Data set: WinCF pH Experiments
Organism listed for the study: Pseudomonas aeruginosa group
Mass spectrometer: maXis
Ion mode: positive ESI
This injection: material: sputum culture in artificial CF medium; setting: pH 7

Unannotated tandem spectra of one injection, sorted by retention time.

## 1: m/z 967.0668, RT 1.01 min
[154.877,10] [247.943,8] [321.254,7] [375.166,9] [545.769,8] [604.769,10] [629.832,12] [665.867,9] [683.978,9] [814.640,9] [922.009,100] [922.172,9] [923.007,24] [925.012,7]

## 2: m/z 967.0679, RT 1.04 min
[247.934,8] [454.951,6] [561.701,7] [646.857,6] [647.788,6] [703.501,8] [713.948,6] [771.568,11] [914.614,5] [922.011,100] [922.150,6] [923.013,34] [923.140,7] [924.010,9]

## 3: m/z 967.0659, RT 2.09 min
[159.023,12] [255.132,9] [321.237,9] [356.068,10] [530.809,14] [662.436,18] [736.424,11] [747.595,10] [768.848,10] [801.881,12] [806.221,11] [822.592,12] [922.004,100] [923.011,19]

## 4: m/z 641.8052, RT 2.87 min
[143.115,20] [143.140,15] [171.079,23] [471.717,57] [472.231,20] [472.722,24] [473.218,12] [476.224,13] [556.753,100] [557.256,54] [557.755,25] [558.256,19] [631.275,12] [641.804,33]

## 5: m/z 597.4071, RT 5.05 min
[132.096,21] [227.145,14] [319.241,16] [337.256,35] [338.260,16] [354.173,10] [394.281,10] [412.283,100] [413.290,15] [430.294,24] [466.333,10] [488.302,10] [504.256,17] [505.257,11]

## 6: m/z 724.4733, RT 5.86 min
[211.268,12] [301.153,13] [310.178,12] [341.123,11] [354.161,12] [369.111,11] [392.168,12] [419.239,18] [437.188,100] [438.196,21] [453.167,11] [499.052,13] [503.101,11] [625.172,12]

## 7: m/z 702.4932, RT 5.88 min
[119.084,9] [135.082,9] [227.195,9] [234.880,11] [268.316,10] [288.289,100] [289.295,41] [290.294,12] [303.231,9] [337.206,10] [424.199,10] [438.283,9] [483.876,9] [686.158,8]

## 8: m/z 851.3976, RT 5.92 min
[119.086,13] [228.130,7] [312.841,9] [376.858,7] [437.193,100] [437.284,9] [438.196,37] [439.208,7] [440.190,7] [577.322,7] [587.954,7] [674.962,8] [684.987,7] [808.013,10]

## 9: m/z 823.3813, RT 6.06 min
[162.053,13] [177.052,12] [204.086,12] [277.997,13] [359.124,12] [374.054,13] [409.254,11] [437.194,100] [438.202,32] [545.477,12] [580.689,11] [614.393,11] [614.758,11] [723.337,14]

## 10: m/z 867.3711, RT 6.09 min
[178.024,8] [193.056,10] [286.025,10] [387.932,8] [437.183,16] [452.102,8] [453.167,100] [454.170,29] [454.267,9] [479.117,9] [496.958,10] [528.087,8] [563.176,10] [744.619,8]

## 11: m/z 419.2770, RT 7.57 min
[86.091,9] [93.068,9] [118.086,10] [131.088,10] [142.058,15] [142.945,10] [155.017,10] [167.064,9] [184.073,18] [187.072,15] [200.096,9] [223.045,9] [293.134,14] [419.276,100]

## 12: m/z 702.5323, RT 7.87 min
[63.031,10] [133.083,16] [177.116,13] [178.101,9] [184.073,100] [247.221,9] [314.098,10] [322.867,9] [350.260,18] [377.311,10] [378.280,9] [405.294,11] [481.714,9] [495.833,9]

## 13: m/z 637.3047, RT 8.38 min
[95.083,18] [110.074,17] [147.118,26] [239.051,18] [337.020,39] [393.085,39] [394.097,30] [469.118,29] [519.490,16] [525.177,42] [526.180,28] [581.243,100] [582.245,48] [637.304,44]

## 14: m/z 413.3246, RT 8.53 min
[86.094,10] [89.068,10] [89.921,10] [93.068,9] [132.091,9] [137.133,16] [160.123,9] [184.071,21] [187.145,9] [195.109,9] [240.119,11] [278.269,9] [293.309,9] [413.324,100]

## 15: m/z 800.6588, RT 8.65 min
[184.073,100] [252.266,17] [264.269,96] [265.270,19] [282.279,16] [590.585,12] [602.588,47] [603.592,24] [604.600,17] [620.598,43] [621.593,27] [661.613,11] [782.653,29] [783.650,22]

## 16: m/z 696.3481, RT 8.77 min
[184.074,8] [319.264,5] [393.083,6] [525.183,10] [552.532,9] [581.244,66] [582.245,28] [583.249,7] [637.306,50] [638.305,22] [639.305,5] [659.287,100] [660.287,19] [677.306,10]

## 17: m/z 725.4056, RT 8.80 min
[131.031,15] [184.073,100] [185.077,73] [186.073,22] [203.176,17] [249.144,14] [293.139,14] [303.147,14] [351.243,22] [394.325,15] [429.357,14] [441.276,15] [574.904,15] [581.241,20]

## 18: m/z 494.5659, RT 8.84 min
[100.074,9] [127.070,9] [177.089,11] [184.071,11] [187.113,9] [202.129,12] [240.267,10] [282.283,10] [342.208,9] [368.428,10] [369.333,9] [441.807,10] [460.397,12] [494.563,100]

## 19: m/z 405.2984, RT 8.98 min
[80.048,60] [86.093,100] [121.057,45] [131.083,45] [135.120,46] [147.118,40] [149.130,41] [177.126,52] [182.086,72] [252.112,46] [264.273,42] [275.234,47] [385.343,45] [403.273,40]

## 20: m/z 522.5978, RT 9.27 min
[141.133,11] [221.090,13] [255.936,11] [264.271,14] [265.259,11] [270.008,13] [270.314,15] [297.223,13] [301.160,13] [345.344,13] [386.313,12] [475.357,11] [519.239,16] [522.595,100]

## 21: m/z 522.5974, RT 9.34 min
[100.074,9] [101.069,12] [109.025,9] [140.077,9] [184.071,17] [191.180,9] [220.143,10] [226.251,11] [254.253,10] [254.294,11] [270.289,10] [285.273,10] [381.323,11] [522.596,100]

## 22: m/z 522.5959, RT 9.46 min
[97.102,9] [124.090,8] [133.095,8] [135.116,8] [201.134,7] [263.131,8] [265.141,7] [313.264,7] [336.364,7] [376.326,7] [431.336,11] [435.337,9] [506.574,11] [522.597,100]

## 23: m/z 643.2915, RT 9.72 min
[124.085,7] [140.070,7] [141.092,8] [163.060,7] [191.040,7] [286.311,10] [361.311,7] [365.359,7] [436.167,7] [444.225,7] [460.382,7] [511.479,7] [627.476,8] [643.291,100]

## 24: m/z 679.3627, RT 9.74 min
[215.143,18] [223.051,14] [271.206,26] [279.114,28] [335.178,39] [336.183,15] [453.123,25] [509.184,100] [510.182,30] [565.248,56] [566.243,34] [621.310,65] [622.312,29] [643.289,39]

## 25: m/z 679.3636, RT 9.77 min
[223.053,20] [271.205,25] [279.113,33] [280.118,10] [335.177,32] [336.180,13] [453.121,23] [509.185,100] [510.190,30] [565.247,45] [566.248,12] [621.309,57] [622.311,17] [643.297,22]

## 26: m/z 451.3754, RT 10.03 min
[83.087,42] [107.054,46] [109.077,37] [109.100,72] [114.090,37] [139.149,43] [175.153,37] [195.120,41] [209.103,44] [240.233,100] [254.250,51] [303.206,40] [403.348,39] [451.377,38]

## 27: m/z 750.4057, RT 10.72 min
[86.098,14] [495.264,9] [551.330,22] [552.336,9] [601.490,10] [607.395,26] [608.391,31] [663.454,25] [664.459,19] [694.511,9] [709.382,100] [710.384,72] [711.381,62] [712.384,32]

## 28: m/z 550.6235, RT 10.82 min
[111.117,16] [189.165,17] [254.281,19] [264.273,25] [282.308,22] [288.140,17] [363.173,29] [419.241,19] [429.393,16] [441.221,22] [464.521,15] [497.275,27] [548.571,18] [550.622,100]

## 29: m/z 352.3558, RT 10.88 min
[86.096,11] [120.084,10] [121.099,8] [127.108,10] [136.064,9] [142.121,8] [147.091,8] [194.074,10] [199.150,9] [284.292,14] [285.298,9] [312.328,14] [337.097,9] [352.357,100]

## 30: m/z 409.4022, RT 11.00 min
[109.101,88] [110.074,100] [119.082,75] [132.096,74] [147.118,83] [156.084,77] [172.078,81] [185.117,96] [186.097,79] [202.087,79] [219.209,82] [242.285,90] [277.255,82] [363.309,92]

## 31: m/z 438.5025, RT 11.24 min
[93.012,11] [107.081,11] [110.070,12] [132.102,20] [149.026,11] [179.142,12] [197.124,11] [232.098,11] [233.080,12] [242.286,18] [291.307,11] [390.277,14] [403.368,13] [438.501,100]

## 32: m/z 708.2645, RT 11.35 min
[184.072,18] [185.068,9] [221.100,7] [280.106,9] [286.311,6] [411.364,9] [651.209,14] [667.237,100] [668.242,45] [669.234,65] [669.299,8] [670.239,12] [685.235,12] [708.267,7]

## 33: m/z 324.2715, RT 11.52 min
[121.066,17] [121.103,15] [126.033,15] [130.156,15] [143.104,16] [145.066,15] [150.093,15] [156.064,17] [194.097,15] [196.112,16] [252.146,15] [276.250,16] [322.312,15] [324.272,100]

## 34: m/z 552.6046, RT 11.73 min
[227.137,16] [240.273,17] [254.285,57] [256.260,15] [270.317,16] [282.319,31] [283.322,17] [284.295,26] [421.240,15] [452.480,20] [464.519,32] [532.548,21] [534.566,19] [550.627,100]

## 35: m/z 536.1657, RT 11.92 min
[147.067,28] [149.044,32] [264.267,76] [281.051,45] [282.054,29] [282.277,37] [282.313,78] [299.061,100] [300.059,29] [344.976,36] [359.037,29] [415.036,50] [494.525,45] [495.526,44]

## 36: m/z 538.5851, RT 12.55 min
[95.087,21] [132.046,12] [225.221,12] [254.287,28] [264.270,100] [282.279,19] [282.316,34] [283.320,22] [286.316,18] [480.514,16] [520.528,16] [520.580,15] [536.608,19] [538.592,98]

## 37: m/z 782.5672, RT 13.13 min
[146.981,23] [184.073,100] [185.079,19] [189.177,12] [441.264,17] [597.486,15] [597.525,13] [599.493,23] [600.513,15] [721.476,31] [723.500,28] [724.504,12] [780.551,21] [782.561,58]

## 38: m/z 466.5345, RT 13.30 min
[86.092,8] [108.081,9] [127.111,9] [145.013,9] [184.073,50] [194.058,10] [195.167,11] [206.045,16] [234.065,9] [281.025,10] [334.199,10] [335.144,9] [355.199,9] [466.536,100]

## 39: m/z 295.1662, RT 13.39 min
[74.937,17] [115.964,30] [116.984,15] [117.967,19] [121.962,14] [159.021,13] [160.086,14] [174.071,13] [178.847,14] [202.123,17] [213.114,100] [214.118,22] [237.113,27] [272.910,20]
